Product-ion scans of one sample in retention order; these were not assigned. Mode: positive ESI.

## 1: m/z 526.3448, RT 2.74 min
117.0902|14,124.0368|14,137.0585|23,145.0901|15,161.1042|15,162.0519|14,163.0024|14,173.0888|14,175.0903|15,177.1087|14,181.0481|17,210.1152|14,215.0576|15,226.0674|15,240.1012|16,257.1400|21,267.1149|14,267.1589|28,269.1790|15,281.1389|100,282.1551|14,283.1449|29,285.1613|14,304.0227|16,305.0705|16,323.1771|14,331.1134|14,338.1125|23,344.1042|19,347.1007|17,365.1230|15,369.2147|15,372.1468|17,409.1652|14,419.2077|15,524.7619|17

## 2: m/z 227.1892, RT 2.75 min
91.0546|5,99.0445|5,104.0242|5,105.0681|5,111.0790|11,118.0452|6,119.0492|20,121.1002|11,122.0345|10,123.0782|5,127.1112|9,136.0550|5,139.1145|5,147.0449|7,147.0774|5,149.0205|7,149.1355|5,151.1119|12,161.0991|6,162.0443|5,163.9404|6,165.1187|5,167.1055|6,173.1296|10,175.0384|27,176.0429|7,177.0452|7,180.1085|5,191.1490|8,193.0466|13,207.0646|100,207.1380|14,208.0701|8,209.1527|19,210.1210|5,225.1386|11

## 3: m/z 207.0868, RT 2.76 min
105.0686|9,109.0640|6,109.1022|12,119.0492|33,121.0657|9,122.0292|10,122.1060|6,123.0801|18,123.1187|12,133.0995|6,135.0445|10,135.1115|6,137.9830|7,145.0662|7,147.0439|41,147.0807|9,148.0455|14,149.0539|10,149.0974|6,149.1292|9,151.1115|26,153.0932|13,161.0923|6,163.0379|7,164.0422|6,174.0711|6,175.0392|100,176.0399|10,177.0367|6,185.0461|6,187.0813|7,189.0486|7,189.0903|9,191.1501|6,192.0396|21,195.0780|8

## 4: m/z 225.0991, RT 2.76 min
93.0313|4,105.0682|2,107.0490|3,107.0819|2,118.0412|3,119.0492|3,119.0866|3,120.0496|3,121.0300|3,121.0987|4,123.0802|9,123.1187|3,127.0738|3,133.1006|2,136.0506|3,141.0889|3,147.0450|8,149.0243|6,150.0247|7,151.1115|3,153.0908|4,157.0396|2,164.0430|4,167.1076|5,175.0381|37,176.0432|3,183.1012|3,192.0409|6,193.0516|3,196.0836|2,207.0657|100,208.0691|18,208.1028|3,209.0710|3,209.1551|7,223.1256|3

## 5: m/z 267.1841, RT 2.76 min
104.1053|14,111.1188|15,119.0844|15,121.0649|16,127.0723|14,129.0500|15,139.0344|18,145.0997|14,147.1160|14,149.0976|17,153.1277|14,155.0601|15,175.0413|25,188.1339|14,191.1008|19,192.0758|14,192.0978|21,193.0856|12,206.0771|14,207.0683|16,212.1780|25,217.0858|14,219.1159|14,229.1388|14,231.1052|13,233.1195|13,247.0485|14,247.1320|15,249.0494|14,249.1072|13,249.1467|37,253.1070|13,256.0063|13,261.1374|15,265.1038|100,265.1446|69

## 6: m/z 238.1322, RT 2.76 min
99.0423|5,102.0485|4,103.0541|19,105.0308|8,106.0373|4,115.0533|4,117.0644|4,120.0540|5,120.0810|100,121.0644|5,121.0863|9,125.0988|8,143.1069|6,148.0749|5,149.0588|5,151.0436|6,152.0397|4,153.0441|7,153.1720|4,157.0645|4,159.0810|4,163.0753|4,164.0575|6,165.0828|5,166.0854|17,167.0865|7,173.0601|5,179.1572|4,192.1019|56,193.1077|5,203.1054|5,214.9935|5,216.0852|6,219.0716|9,219.1016|18,221.0821|5

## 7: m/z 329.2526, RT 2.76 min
105.0337|38,127.0807|14,140.1046|9,143.1069|9,147.0522|9,149.0596|100,152.0593|9,153.0711|11,157.1093|10,165.0545|9,175.0378|14,179.1040|10,181.0516|9,185.0488|11,193.1187|15,195.9026|11,199.0766|9,202.1036|9,205.0395|9,211.1454|9,220.0870|11,225.0790|9,227.1089|9,254.1075|9,262.0571|11,275.0988|11,285.1042|9,290.0807|11,292.0038|9,292.2043|9,293.1246|9,297.1690|9,311.1237|11,311.1673|14,327.0898|18,327.2134|12

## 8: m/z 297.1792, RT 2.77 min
133.0621|10,140.0764|9,153.0702|7,167.0813|9,189.0709|9,190.0742|10,194.0713|7,199.0729|11,202.0803|8,205.0633|8,209.1119|11,211.0774|24,215.0860|9,219.0783|15,220.0884|8,221.0905|10,221.1189|9,223.0744|22,223.1110|9,225.0911|8,237.0893|41,237.1336|10,238.0937|9,250.1021|8,251.1079|14,251.1457|16,253.1133|8,253.1639|8,257.2506|10,261.1261|20,262.1277|7,263.1664|10,264.0725|8,279.1370|100,280.1422|15,295.1543|11

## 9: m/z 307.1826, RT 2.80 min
107.8734|61,131.0838|61,145.0949|61,149.0976|71,150.1360|68,153.0541|45,167.1019|61,177.0955|74,181.0522|84,186.0074|61,198.1268|61,199.0990|74,203.0714|74,217.1152|71,219.0191|58,221.1264|71,223.0999|65,245.1203|52,249.1122|68,251.1277|100,251.1655|65,265.0673|52,274.7298|68,277.0630|81,284.0812|65,284.1885|81,289.0962|68,289.1330|74,291.1110|84,291.1517|45,292.1942|68,305.1191|68

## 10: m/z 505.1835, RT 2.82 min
98.9790|35,101.0608|40,105.0671|35,108.0201|35,147.1233|42,149.1341|35,151.0754|43,162.0241|49,171.0261|32,181.0516|100,183.0636|43,190.0641|40,191.0687|34,209.1539|32,225.0373|40,243.1770|34,247.0943|38,254.1329|46,267.1670|37,269.1856|37,291.0377|45,293.1432|35,326.9949|34,329.1340|35,337.0952|32,339.0875|32,343.1068|38,344.1107|34,383.0453|32,387.0675|43,390.2542|38,401.0899|37,417.1263|40,454.0735|35,492.2972|42,503.1212|55

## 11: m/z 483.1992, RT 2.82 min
97.0696|5,110.0340|5,125.0594|5,136.9271|5,137.0568|7,140.0476|8,141.1042|5,151.0363|8,153.0531|10,169.1023|5,170.0550|5,171.0642|6,181.0495|100,182.0533|15,183.0538|8,193.0939|5,195.0299|5,199.0579|11,209.0820|6,221.0822|6,225.1145|5,231.0634|15,241.0816|10,255.1577|5,281.1301|5,283.0781|8,284.0868|5,325.0911|13,326.0833|7,337.1025|7,343.0981|14,381.9915|5,409.2619|5,418.1258|5,439.4499|6,479.2871|5

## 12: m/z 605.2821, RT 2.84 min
142.8573|20,160.0411|16,175.0668|19,187.0828|16,195.0605|15,211.0935|15,226.0795|15,228.0327|15,231.0600|16,241.0789|18,249.1108|19,250.1206|17,253.1419|17,258.0591|18,266.1346|15,267.1653|23,283.1773|15,291.1824|16,293.1231|17,305.1339|17,311.1324|15,324.1108|15,325.1797|16,327.1496|18,337.1075|21,341.1372|15,353.2208|15,365.1334|100,367.2158|15,372.6534|17,384.0811|19,417.7682|15,430.1471|15,528.1835|15,554.8350|18,558.2636|17

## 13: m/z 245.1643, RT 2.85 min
97.1024|18,99.0443|9,103.0895|7,107.0849|20,109.0288|6,114.0935|7,119.0858|7,125.0972|73,126.0961|9,128.0784|6,133.0993|6,135.0800|16,141.0901|9,143.1083|18,153.0894|8,154.0973|10,159.0517|7,160.1216|7,164.1518|7,169.0247|6,171.1019|100,172.1076|7,179.1504|6,183.0690|8,183.1016|18,189.1127|69,191.1073|9,192.0896|7,193.1228|9,202.0698|8,211.1377|9,223.0851|7,227.1261|20,228.1269|10,234.1103|6,243.1133|6

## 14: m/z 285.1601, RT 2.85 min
103.0754|24,108.0821|28,113.0574|24,121.0998|24,139.0500|28,141.0240|24,143.0927|33,147.0823|30,148.9933|22,152.0815|28,153.1228|26,155.0998|26,161.0715|35,169.1023|26,174.0686|26,177.0665|29,183.0959|23,189.0842|24,193.1161|23,197.0788|37,205.0937|26,207.2204|28,211.0962|100,221.1207|23,222.0262|24,224.0691|23,227.1090|28,243.2313|31,249.1474|23,251.2129|23,255.1069|27,265.1444|47,265.2143|31,266.1411|37,267.1286|23,283.1492|55

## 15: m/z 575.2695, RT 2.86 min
114.0914|53,117.0882|49,133.0989|44,163.0279|44,178.0493|51,181.0491|44,182.9910|53,183.1094|91,187.0121|51,203.0573|47,219.0957|47,233.0819|51,241.0759|53,261.1062|51,263.1396|51,288.1236|49,301.0282|60,317.1617|47,336.0448|49,337.1018|89,338.1118|47,343.1208|51,350.1188|49,354.0696|51,361.1614|49,365.1341|80,366.1420|76,367.1396|56,401.1139|56,442.0838|47,493.1358|51,509.2209|67,528.9698|60,542.2025|49,561.3287|51,573.2004|100

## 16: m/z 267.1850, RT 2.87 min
107.0923|11,109.0641|11,111.0874|14,123.0813|11,136.0770|12,139.0149|15,149.0953|16,160.1041|12,161.0942|11,167.0738|12,169.0781|18,170.0421|11,173.0941|26,173.1308|11,177.1327|12,181.0678|13,187.0775|14,189.0897|11,189.1296|22,191.1038|22,203.1073|11,209.1121|19,213.1283|11,223.1328|11,227.0598|17,231.1417|17,245.0683|11,247.0862|12,249.0810|12,249.1155|29,249.1472|32,250.1175|14,259.8509|11,265.0992|15,265.1412|100,265.1805|14

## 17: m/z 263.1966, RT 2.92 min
95.0870|2,100.1105|2,100.9895|3,110.0455|3,111.0412|2,113.0347|3,119.0540|2,126.0438|3,129.0219|3,144.0431|2,145.0159|5,154.0711|6,157.0529|4,161.0941|4,163.0287|6,163.0887|2,165.0394|2,175.0640|4,182.1064|100,183.1070|6,184.1022|3,187.0745|3,191.1098|2,202.0797|4,207.1039|4,217.0499|6,218.1574|4,219.0895|10,227.1645|8,232.0383|3,235.0623|8,237.0984|5,243.1212|14,247.1359|3,251.0836|2,261.1169|6

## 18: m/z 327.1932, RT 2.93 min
94.0418|4,95.0509|4,101.0948|7,103.0536|7,107.0701|36,115.0555|5,122.0353|9,133.0656|9,137.0599|25,138.0656|4,151.0771|5,163.0768|19,163.1337|100,164.0958|4,164.1349|13,165.0967|6,165.1381|5,177.0903|6,181.0467|5,183.0610|4,185.1115|6,187.0802|6,189.0917|6,190.0779|4,195.0772|8,214.1258|4,245.0963|6,255.2245|4,263.1174|5,275.1959|6,285.2774|4,286.2806|5,293.1831|4,295.1400|17,303.2869|5,325.2034|5

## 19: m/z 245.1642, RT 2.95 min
89.0357|3,90.0629|3,97.1011|14,98.1053|3,101.0927|3,105.0650|3,107.0841|11,108.0924|4,109.0985|3,111.0140|3,125.0954|100,126.0998|10,135.0801|8,142.0955|3,143.1054|8,145.0447|3,153.0902|16,160.0763|3,161.0967|3,170.8779|3,171.1009|84,172.1070|14,173.1177|3,176.8072|3,181.0918|3,183.1013|3,189.1126|63,190.1154|6,196.9448|3,201.0761|3,205.1136|3,207.0945|3,219.0892|3,227.1293|50,228.1282|10,243.1485|3

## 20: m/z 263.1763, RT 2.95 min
97.1009|3,99.0443|3,107.0872|4,115.0545|3,125.0961|61,126.0997|6,133.1010|3,135.0783|5,143.1062|11,151.1114|4,153.0921|4,154.0724|3,155.1077|3,159.1143|3,171.1015|69,172.0546|3,172.1087|3,181.0998|3,182.0750|3,182.1059|8,189.1118|43,190.1170|3,191.1209|3,205.1193|3,209.1525|25,227.1273|99,227.1664|7,228.1306|12,228.1798|3,229.1359|3,235.0620|7,245.0309|3,245.1378|100,246.1416|13,247.0876|3,261.1302|3

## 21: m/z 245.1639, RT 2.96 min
97.1008|23,98.9770|8,99.1095|7,107.0826|8,119.0844|7,125.0232|7,125.0961|55,126.0971|11,131.0838|7,135.0810|11,141.0900|8,143.1053|22,146.9762|7,153.0870|15,154.0961|15,167.1405|8,171.1016|94,172.1071|14,174.1052|7,175.0667|11,181.1201|8,183.0017|7,184.1669|7,185.1113|8,189.1123|100,191.1348|7,193.0743|7,201.0795|8,214.0858|18,219.0176|7,219.0881|9,224.1047|7,225.1476|8,227.1271|62,227.1838|7,241.0727|7

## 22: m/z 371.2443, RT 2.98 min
91.0555|18,105.0682|12,107.0470|8,107.0827|11,109.1000|19,115.0538|14,119.0475|8,123.0756|9,133.1011|100,134.1054|18,135.0802|10,136.0514|17,137.0952|67,138.0978|13,149.1365|16,165.0216|9,171.1223|8,173.1326|9,185.1130|13,191.1442|92,192.1480|54,209.1554|46,211.1483|8,218.1271|14,225.1059|8,236.1381|12,237.1400|17,259.1141|8,265.1139|8,265.1657|8,289.0929|8,293.0513|9,298.1101|8,302.0743|8,369.1843|13,369.2244|38

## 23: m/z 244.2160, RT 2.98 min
95.0877|9,99.0449|9,100.1156|8,105.0304|8,107.0902|8,108.0780|8,115.0554|8,119.0844|7,121.0998|9,123.1199|8,130.1236|8,140.1423|8,147.0774|8,149.0945|19,155.1072|8,162.0570|9,165.0888|13,179.1129|11,183.1019|9,190.0943|12,197.1151|8,198.1848|100,199.1908|16,201.0846|8,202.0499|8,204.1012|8,207.1026|16,207.1367|11,208.1344|13,210.0433|10,215.0694|9,219.0795|8,222.9930|8,225.1130|10,226.1140|8,230.1603|10

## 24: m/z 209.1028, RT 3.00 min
91.0534|4,103.0532|5,105.0341|9,106.0407|5,107.0479|5,117.0322|7,118.0406|5,119.0502|7,121.0645|16,125.0655|3,131.0507|13,134.0353|5,135.0400|4,145.0279|20,147.0430|7,149.0597|38,151.0417|3,151.1110|4,153.0556|4,163.0408|5,163.0723|8,164.0450|5,165.0544|4,167.0334|4,169.0801|4,177.0548|100,178.0587|8,181.0508|3,181.0859|17,191.0700|57,192.0696|5,193.0436|6,193.0783|4,194.0588|3,207.1042|4,207.1358|5

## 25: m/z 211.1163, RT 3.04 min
103.0511|18,105.0336|48,105.0691|28,107.0866|34,109.0620|17,119.0876|17,121.0644|17,123.0777|29,125.0588|18,126.0628|21,126.0948|17,133.1024|47,137.0952|30,139.0507|20,147.0798|19,149.0602|100,150.0264|18,150.0622|22,150.1385|18,151.1108|49,152.1158|17,157.0221|20,163.1116|28,167.0688|89,167.1135|17,168.0748|31,177.0565|44,177.0894|27,178.9976|19,179.0801|20,184.1023|25,191.0735|28,191.1786|21,193.1227|48,209.0772|25,209.1175|40

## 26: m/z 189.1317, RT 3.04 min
97.1014|17,98.1034|3,101.0628|1,101.0967|3,107.0850|10,108.0888|2,109.0668|1,109.1018|4,111.0797|3,115.0404|1,116.0578|1,117.0365|1,117.0709|1,118.1231|1,123.0371|1,125.0964|100,126.0999|7,128.9597|1,133.0992|2,135.0793|4,141.9581|1,142.9143|1,143.1057|8,144.1087|1,153.0901|9,154.0952|1,171.1018|29,172.1047|7,175.0352|1,187.1181|1

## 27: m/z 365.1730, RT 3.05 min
97.8803|32,105.0365|33,125.0566|32,125.0965|32,129.0681|47,139.0711|35,156.0793|36,164.0754|32,166.0909|38,195.0993|38,197.1319|33,223.1029|33,224.1229|32,231.0479|30,231.1627|45,243.0986|67,244.1027|35,259.1205|35,270.1324|36,271.0923|32,272.0802|32,272.1180|32,273.1865|38,275.2046|50,300.1733|35,304.1129|30,304.8102|36,310.2129|33,313.1767|32,333.0881|39,341.1335|35,345.1782|35,347.1452|39,363.1125|33,363.1449|45,363.1848|100

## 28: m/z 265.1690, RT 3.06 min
102.0444|11,105.0671|11,115.0544|37,123.0812|19,129.0635|14,145.0622|17,145.1021|14,147.0456|19,153.0802|12,155.0466|11,155.0650|19,159.0789|12,173.0605|39,173.1228|12,174.0628|21,181.1212|21,182.1098|12,183.1227|12,185.1163|12,189.1305|14,190.0610|35,197.1166|14,205.0851|84,206.0871|19,207.0963|13,208.1355|16,209.1169|100,210.1226|12,217.0851|34,218.0840|12,220.0693|12,226.1062|13,231.1416|12,249.1504|54,259.0820|13,263.1239|27

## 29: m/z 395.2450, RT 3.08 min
109.9837|35,127.0387|34,127.0768|28,133.0235|27,133.0893|31,151.9858|34,163.0709|69,166.0959|35,181.0569|38,195.1242|49,197.1289|28,199.1243|34,205.0765|35,211.0962|35,212.0824|34,219.0764|28,231.0599|30,238.0631|28,251.0961|30,265.1397|28,267.0110|31,290.1620|34,301.1695|30,308.1585|31,311.0516|31,315.1677|31,323.1164|31,339.3034|28,345.1624|35,347.1599|31,375.2253|47,377.1663|42,377.2383|28,384.1432|39,392.2048|30,393.1862|100

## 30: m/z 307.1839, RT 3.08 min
100.9388|63,133.1015|84,137.0597|84,141.0924|75,151.1169|59,161.1370|59,167.0738|69,172.0337|69,173.1019|66,181.0489|66,181.1158|84,187.1317|63,205.1135|69,207.1030|72,211.1193|88,213.1283|56,223.1355|72,224.0987|84,229.1538|91,234.1528|81,235.1700|59,240.1012|59,242.1172|69,249.1573|53,251.1056|100,253.1758|53,263.2202|75,271.9948|69,273.1042|66,277.1506|66,279.0836|72,280.0742|81,291.1669|56,305.1381|84

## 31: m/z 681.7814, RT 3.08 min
131.0907|6,163.0785|7,229.1207|6,251.1812|7,291.0839|7,303.2032|6,307.1550|19,308.1546|9,309.1656|15,310.1671|6,312.1922|6,323.0735|6,337.1042|47,337.1613|10,338.1035|26,339.1057|9,365.1363|100,365.1942|12,366.1396|32,367.1407|6,367.2092|9,381.1898|7,390.2383|6,394.0493|6,395.2007|8,396.2428|6,397.2122|8,457.1033|6,469.2378|6,491.2766|7,498.1948|6,581.7584|6,617.3506|6,622.3550|6,654.1827|6,679.0055|7

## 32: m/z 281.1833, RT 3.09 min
95.0858|16,98.9750|12,105.0683|10,107.0486|100,121.0658|8,123.0416|12,126.0636|8,133.0642|45,137.1226|7,144.0598|8,147.0829|39,153.1253|7,161.0964|14,162.1008|8,163.1483|7,177.0082|15,178.0970|10,181.0517|9,183.1076|34,184.1034|8,185.0456|9,187.1104|37,200.1131|8,205.1206|12,215.0840|9,219.0236|8,224.0095|8,225.1059|8,235.0725|8,235.1060|8,247.2549|8,251.1151|8,265.0492|9,268.0941|19,279.1218|9,279.1582|15

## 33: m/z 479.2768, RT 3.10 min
107.0489|100,121.0640|14,133.0651|21,134.0662|10,137.0605|30,144.0607|8,147.0791|8,149.0590|9,157.0643|9,181.0597|8,187.1127|45,188.1133|12,195.0996|8,205.0624|8,215.0577|10,229.1234|8,251.0911|8,269.0990|9,281.1555|44,282.1538|15,288.1302|9,297.1138|7,299.1661|20,305.1531|14,313.1448|10,323.1672|15,324.1660|8,331.1514|16,332.1531|7,337.1446|10,339.1475|8,341.1445|8,343.1571|11,347.1652|8,368.1602|9,381.1749|8

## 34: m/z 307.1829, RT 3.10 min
123.0416|30,133.0625|28,137.1133|28,147.0750|30,150.0581|40,157.0969|30,161.0929|25,163.0786|31,175.1010|31,189.1333|28,193.0994|45,207.1345|30,209.0791|30,233.1360|43,235.0969|30,237.1438|36,241.0264|33,249.1907|31,251.1183|42,252.1654|31,253.1387|28,255.1228|33,255.1513|30,270.1684|28,271.0874|31,278.1014|45,284.1182|46,289.1402|61,289.1740|33,291.1450|30,292.0891|24,305.1380|100

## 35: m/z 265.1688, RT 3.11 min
97.0657|19,98.9750|13,99.0403|14,105.0732|13,107.0481|22,109.1023|14,111.0811|13,137.0950|15,139.0805|13,144.9609|13,155.1049|14,159.0667|13,164.0830|14,173.0591|21,175.0851|15,175.1220|14,189.1286|14,193.0828|14,197.1150|15,205.0871|14,207.1030|28,207.1394|41,209.0720|14,209.1161|100,213.0971|14,213.1232|13,219.1001|21,221.1413|14,223.0553|15,229.1439|53,231.1353|28,247.0517|14,249.1464|16,250.1508|16,251.0993|14,263.1241|54

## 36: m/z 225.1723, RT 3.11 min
95.0860|8,107.0518|7,107.0838|12,109.0647|13,109.1033|7,111.0916|6,119.0846|7,121.0989|25,122.1039|6,135.0767|7,135.1174|11,137.0955|34,138.1049|6,147.1218|7,149.0608|7,149.0985|8,150.0557|7,151.1137|11,153.1253|6,165.1283|8,167.1044|10,167.1456|7,181.1227|11,182.0079|7,189.0841|6,189.1306|9,193.0828|7,193.1547|7,205.9773|6,206.0800|6,207.0396|23,207.1376|100,208.1405|12,209.1519|9,223.0919|11,223.1336|15

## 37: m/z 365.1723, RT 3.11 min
109.0952|53,119.0887|53,123.0394|58,134.0459|49,149.0248|47,156.1042|51,167.0685|47,173.1412|51,193.1228|51,207.1116|58,209.0848|65,212.1404|58,218.1036|49,221.0112|47,233.0771|51,234.1173|58,241.2117|51,242.0988|56,245.1460|58,264.1113|51,268.7715|67,269.1399|49,271.1201|65,273.0320|47,283.1270|49,285.0338|51,289.1841|56,309.1638|60,319.2931|49,328.1860|51,328.2344|47,333.1029|56,345.1700|60,358.1665|47,363.1332|65,363.1759|100

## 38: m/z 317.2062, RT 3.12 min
105.0324|28,107.0495|16,107.0746|6,109.0682|6,117.0344|6,123.0460|6,128.0739|6,132.0554|6,133.0659|19,143.0784|6,147.0798|18,149.0596|100,151.0669|6,157.0670|6,167.0403|6,167.1045|6,175.0957|6,179.1040|6,183.1040|6,187.0665|6,187.1089|8,188.1067|7,191.0686|7,192.0675|7,214.1839|7,219.0177|7,220.1087|13,221.0555|6,223.1028|6,245.1585|6,259.1205|7,263.1568|10,281.1680|10,283.1538|6,298.1718|6,299.1862|7

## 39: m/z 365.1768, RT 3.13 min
97.0657|37,109.0640|35,112.0850|40,123.0460|43,167.0699|68,171.1015|40,180.1139|35,185.1178|35,193.0469|37,193.0829|43,205.1478|40,207.0630|42,209.1136|38,210.0692|35,211.1021|40,219.0912|37,231.1174|35,235.0938|35,238.0448|42,243.1003|50,244.1323|53,248.1341|38,256.1622|40,262.0732|40,267.1475|35,271.0972|45,278.1544|50,279.0704|40,309.1631|42,312.1361|42,312.7124|40,327.2430|55,349.1992|62,363.1760|100,363.2209|70,363.2527|40

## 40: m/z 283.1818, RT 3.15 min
98.1224|30,101.0608|31,105.0304|29,119.0900|26,122.1039|24,123.0813|26,150.0703|28,153.0704|27,159.1194|29,161.0558|26,163.1157|26,165.0739|34,165.0931|24,167.1405|24,182.0885|22,183.0752|27,188.1694|31,190.0916|26,193.1962|27,201.1861|24,205.1275|24,213.1029|25,221.0585|25,221.1161|26,223.0941|26,223.1336|42,225.0953|30,235.1693|31,251.1242|25,253.0839|100,254.0884|26,254.1520|27,265.2462|25,267.0956|29,269.1415|24,281.1722|54

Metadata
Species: Homo sapiens
Mass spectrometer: maXis
Run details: material: skin swab
Data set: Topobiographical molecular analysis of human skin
